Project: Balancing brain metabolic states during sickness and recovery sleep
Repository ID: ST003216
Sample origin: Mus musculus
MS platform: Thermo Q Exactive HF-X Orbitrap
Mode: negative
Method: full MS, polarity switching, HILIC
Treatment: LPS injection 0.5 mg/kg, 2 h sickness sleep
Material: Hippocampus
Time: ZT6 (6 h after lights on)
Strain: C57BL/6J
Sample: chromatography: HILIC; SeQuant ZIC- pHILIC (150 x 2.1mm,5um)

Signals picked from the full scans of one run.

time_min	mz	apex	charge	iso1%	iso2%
8.29	409.0430	3.6e5	-	-	-
8.31	128.0352	3.7e6	-	-	-
8.31	175.0068	2.4e6	-	-	-
8.31	175.0304	9.7e5	-	-	-
8.31	175.0369	5.6e5	-	-	-
8.31	201.0211	4.9e5	-	-	-
8.31	372.0310	4.5e5	-	-	-
8.31	389.0129	3.3e5	-	-	-
8.31	288.1200	3.2e5	-	-	-
8.33	373.0388	2.3e6	1	23	51
8.33	175.0183	1.5e6	1	18	-
8.33	253.0021	1.5e6	-	-	-
8.33	350.0491	1.4e6	-	-	-
8.33	348.9329	1.2e6	1	8	94
8.33	393.0483	9.4e5	-	-	-
8.33	421.0796	9.0e5	1	20	-
8.33	386.1127	7.0e5	1	15	-
8.33	350.9887	3.4e5	-	-	-
8.33	420.0831	2.9e5	-	-	-
8.33	393.0131	2.6e5	-	-	-
8.33	358.9746	2.6e5	-	-	-
8.35	219.1754	3.8e6	-	-	-
8.35	358.0464	2.7e6	1	16	58
8.35	171.1390	1.9e6	-	-	-
8.35	156.9460	1.4e6	-	-	-
8.35	84.0090	1.4e6	-	-	-
8.35	89.0244	1.1e6	-	-	-
8.35	113.0243	6.5e5	-	-	-
8.35	437.0199	6.1e5	-	-	-
8.35	234.9915	6.1e5	-	-	-
8.35	257.0068	5.2e5	-	-	-
8.35	572.0806	4.4e5	-	-	-
8.35	375.0024	3.4e5	-	-	-
8.37	135.0298	1.5e6	-	-	-
8.37	322.0214	8.7e5	-	-	-
8.37	423.0952	7.0e5	-	-	-
8.37	321.0135	5.3e5	-	-	-
8.37	174.3522	4.3e5	-	-	-
8.37	263.0706	3.7e5	-	-	-
8.37	127.0036	3.6e5	-	-	-
8.37	391.0327	3.1e5	-	-	-
8.39	271.0040	1.7e6	-	-	-
8.39	335.0953	1.5e6	-	-	-
8.39	175.7010	4.5e5	-	-	-
8.39	299.9713	2.7e5	-	-	-
8.40	121.0294	4.4e6	-	-	-
8.40	143.1076	3.4e6	-	-	-
8.40	87.0451	3.2e6	-	-	-
8.40	299.0536	5.4e5	-	-	-
8.40	250.1448	4.6e5	-	-	-
8.42	123.0614	1.5e6	-	-	-
8.42	403.5557	5.2e5	-	-	-
8.42	239.1150	2.7e5	-	-	-
8.42	128.9514	2.7e5	-	-	-
8.44	124.0179	1.8e6	-	-	-
8.44	199.1702	1.2e6	1	17	-
8.44	96.9773	5.0e5	-	-	-
8.46	157.1233	4.6e6	-	-	-
8.46	123.9958	3.2e6	-	-	-
8.46	171.0064	2.7e6	-	-	-
8.46	254.6978	4.8e5	3	44	-
8.46	261.1495	2.7e5	-	-	-
8.48	126.0113	3.1e6	-	-	-
8.48	135.0451	3.6e5	-	-	-
8.48	94.9903	3.2e5	-	-	-
8.50	749.0818	8.1e5	-	-	-
8.50	81.9530	6.5e5	-	-	-
8.50	250.0209	4.2e5	-	-	-
8.50	133.0869	2.6e5	-	-	-
8.52	106.0410	1.1e6	-	-	-
8.52	127.0061	8.3e5	-	-	-
8.53	499.0516	3.8e6	1	9	18
8.53	78.9590	2.0e6	1	8	22
8.53	151.0399	7.5e5	-	-	-
8.53	751.0777	3.4e5	-	-	-
8.53	374.0364	3.1e5	-	-	-
8.55	111.9471	2.0e6	-	-	-
8.55	624.0666	1.5e6	1	10	23
8.55	106.9807	8.0e5	-	-	-
8.55	81.9531	7.4e5	-	-	-
8.55	124.4103	6.4e5	-	-	-
8.55	874.0971	6.4e5	1	43	-
8.55	123.6061	6.4e5	-	-	-
8.55	250.0215	5.2e5	-	-	-
8.55	756.1549	4.0e5	-	-	-
8.55	248.9895	3.2e5	-	-	-
8.55	128.0072	3.2e5	-	-	-
8.57	125.0043	3.1e6	-	-	-
8.57	96.9695	2.0e6	-	-	-
8.57	506.1247	1.2e6	1	17	-
8.59	226.0486	3.7e6	1	7	-
8.59	78.9590	2.3e6	-	-	-
8.59	125.0007	1.1e6	-	-	-
8.59	124.0324	1.0e6	-	-	-
8.59	123.9826	7.7e5	-	-	-
8.59	631.1400	7.6e5	-	-	-
8.59	230.0196	4.3e5	-	-	-
8.59	249.0142	3.4e5	-	-	-
8.59	103.9988	3.4e5	-	-	-
8.61	152.9957	1.3e6	-	-	-
8.61	181.0270	1.2e6	-	-	-
8.61	242.0798	7.9e5	-	-	-
8.61	167.0114	4.2e5	-	-	-
8.61	302.1008	3.1e5	-	-	-
8.63	143.1076	3.4e6	-	-	-
8.63	93.0012	8.8e5	-	-	-
8.63	316.0341	4.4e5	-	-	-
8.63	254.0340	3.5e5	-	-	-
8.63	428.1089	2.7e5	-	-	-
8.65	87.0451	3.1e6	-	-	-
8.65	505.1059	3.4e5	-	-	-
8.66	131.0653	2.0e6	-	-	-
8.66	233.1546	4.6e5	-	-	-
8.66	134.0471	3.7e5	-	-	-
8.68	128.0352	4.1e6	-	-	-
8.68	471.0703	3.7e6	1	10	5
8.68	87.0087	3.4e6	-	-	-
8.68	387.1650	3.2e6	1	12	-
8.68	195.0509	2.0e6	-	-	-
8.68	255.0767	3.5e5	-	-	-
8.68	116.9285	3.2e5	-	-	-
8.70	171.0063	3.1e6	-	-	-
8.70	129.0920	2.6e6	-	-	-
8.70	115.0400	9.9e5	-	-	-
8.70	125.0176	8.4e5	-	-	-
8.70	192.0231	4.3e5	-	-	-
8.70	386.1461	4.2e5	-	-	-
8.72	87.0451	3.0e6	-	-	-
8.72	202.0720	9.6e5	-	-	-
8.72	130.0517	7.0e5	-	-	-
8.72	283.1136	6.1e5	-	-	-
8.72	346.0390	5.6e5	-	-	-
8.74	131.0591	2.1e6	-	-	-
8.74	608.1954	1.1e6	1	21	-
8.74	92.0474	9.2e5	-	-	-
8.76	392.2011	2.7e6	1	16	-
8.76	477.1252	1.2e6	1	16	-
8.76	341.1499	5.5e5	-	-	-
8.76	785.4103	3.1e5	-	-	-
8.76	87.8003	3.0e5	-	-	-
8.76	88.2813	2.7e5	-	-	-
8.78	347.0531	4.4e6	-	-	-
8.78	78.9590	3.7e6	-	-	-
8.78	693.1198	2.5e6	1	23	10
8.78	86.5149	2.3e6	-	-	-
8.78	86.5157	1.9e6	-	-	-
8.78	96.0202	7.9e5	-	-	-
8.78	654.3408	6.5e5	-	-	-
8.78	739.2659	4.7e5	-	-	-
8.78	152.0440	2.8e5	-	-	-
8.79	130.0650	1.4e6	-	-	-
8.79	664.1186	1.1e6	1	24	-
8.79	152.5346	9.3e5	-	-	-
8.79	331.5552	8.6e5	2	29	-
8.79	130.0736	8.1e5	-	-	-
8.81	73.0294	1.9e6	-	-	-
8.81	346.0443	1.3e6	-	-	-
8.81	161.0454	1.1e6	-	-	-
8.81	346.0457	1.0e6	-	-	-
8.81	134.0472	7.6e5	-	-	-
8.81	253.1306	5.4e5	-	-	-
8.83	458.0486	4.6e5	-	-	-
8.83	242.0547	4.4e5	-	-	-
8.85	215.1148	3.1e5	-	-	-
8.87	146.0456	9.2e5	-	-	-
8.87	143.0458	3.5e5	-	-	-
8.89	653.1404	2.5e6	1	19	-
8.89	108.0124	4.1e5	-	-	-
8.89	793.1725	3.7e5	1	40	-
8.91	143.1076	3.3e6	-	-	-
8.91	418.0690	9.3e5	-	-	-
8.91	431.0910	8.5e5	-	-	-
8.91	143.0713	4.4e5	-	-	-
8.91	302.0995	3.8e5	-	-	-
8.91	498.1037	3.4e5	-	-	-
8.93	307.0744	2.9e6	-	-	-
8.93	129.5406	8.3e5	-	-	-
8.93	135.5406	5.7e5	-	-	-
8.93	260.0887	4.2e5	-	-	-
8.93	179.0461	3.3e5	-	-	-
8.94	101.0607	4.6e6	-	-	-
8.94	76.5206	3.1e6	-	-	-
8.94	288.0659	2.1e6	-	-	-
8.94	102.0558	1.7e6	-	-	-
8.94	153.5324	1.6e6	2	19	-
8.94	228.0989	1.3e6	1	11	-
8.94	210.0883	9.9e5	-	-	-
8.94	969.1873	8.9e5	1	34	-
8.94	177.0338	5.7e5	-	-	-
8.94	286.0600	5.6e5	-	-	-
8.94	76.7708	4.2e5	-	-	-
8.94	99.0451	4.2e5	-	-	-
8.94	408.0113	4.1e5	-	-	-
8.94	304.5230	3.9e5	-	-	-
8.94	153.0668	3.7e5	-	-	-
8.94	197.0567	3.6e5	-	-	-
8.94	307.6418	3.2e5	-	-	-
8.94	257.0545	3.1e5	-	-	-
8.94	76.7715	3.1e5	-	-	-
8.94	262.0866	2.9e5	-	-	-
